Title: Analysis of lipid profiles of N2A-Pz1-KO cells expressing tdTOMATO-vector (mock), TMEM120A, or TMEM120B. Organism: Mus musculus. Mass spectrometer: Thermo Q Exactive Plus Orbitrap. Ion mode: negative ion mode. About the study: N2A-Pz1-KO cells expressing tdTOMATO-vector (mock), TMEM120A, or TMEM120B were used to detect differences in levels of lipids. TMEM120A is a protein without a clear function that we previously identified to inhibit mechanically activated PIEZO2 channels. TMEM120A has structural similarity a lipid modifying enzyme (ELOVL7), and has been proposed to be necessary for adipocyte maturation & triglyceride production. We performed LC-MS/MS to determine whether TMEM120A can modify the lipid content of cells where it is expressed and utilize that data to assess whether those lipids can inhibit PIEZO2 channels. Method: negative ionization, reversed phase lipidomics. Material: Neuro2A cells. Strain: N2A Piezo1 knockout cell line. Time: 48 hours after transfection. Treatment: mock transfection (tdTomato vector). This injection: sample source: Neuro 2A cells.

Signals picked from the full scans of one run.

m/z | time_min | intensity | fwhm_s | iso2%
278.1843 | 16.92 | 5.4e4 | 148 | -
286.0390 | 16.92 | 6.6e4 | 2 | -
1021.8683 | 16.94 | 1.2e5 | 13 | -
429.0534 | 16.94 | 6.9e4 | 46 | -
239.0957 | 16.98 | 6.6e4 | 59 | -
327.1803 | 16.99 | 5.3e4 | 413 | -
829.8765 | 17.01 | 5.6e4 | 17 | -
239.1290 | 17.03 | 9.0e4 | 20 | -
286.0391 | 17.07 | 8.8e4 | 11 | -
211.1340 | 17.13 | 5.6e4 | 106 | -
905.8208 | 17.16 | 7.2e4 | 11 | 27
286.0390 | 17.17 | 9.7e4 | 6 | -
299.2590 | 17.18 | 4.2e4 | 110 | -
429.0539 | 17.18 | 7.4e4 | 16 | -
315.2540 | 17.19 | 6.7e4 | 254 | -
427.9719 | 17.23 | 4.3e4 | 52 | -
429.0533 | 17.24 | 6.9e4 | 4 | -
286.0390 | 17.24 | 9.5e4 | 3 | -
239.1290 | 17.24 | 9.3e4 | 8 | -
403.2642 | 17.24 | 4.6e4 | 248 | -
452.0163 | 17.26 | 6.4e4 | 24 | -
429.0538 | 17.31 | 7.7e4 | 8 | -
239.1290 | 17.33 | 7.6e4 | 4 | -
277.1809 | 17.34 | 2.2e5 | 457 | -
430.8707 | 17.36 | 1.8e5 | 445 | -
286.0390 | 17.37 | 8.3e4 | 4 | -
429.0530 | 17.37 | 7.0e4 | 8 | -
480.3264 | 17.38 | 4.2e4 | 7 | -
1053.8877 | 17.42 | 5.9e4 | 11 | -
286.0390 | 17.43 | 9.1e4 | 7 | -
429.0537 | 17.43 | 6.6e4 | 8 | -
239.1290 | 17.43 | 8.7e4 | 7 | -
342.0914 | 17.45 | 6.9e4 | 362 | -
243.1795 | 17.45 | 6.2e4 | 137 | -
271.2279 | 17.45 | 5.0e4 | 186 | -
241.2174 | 17.46 | 2.3e5 | 394 | -
623.9176 | 17.46 | 2.0e5 | 473 | -
341.0923 | 17.46 | 7.3e4 | 389 | -
207.0103 | 17.47 | 1.4e5 | 94 | -
368.2417 | 17.47 | 9.0e4 | 17 | -
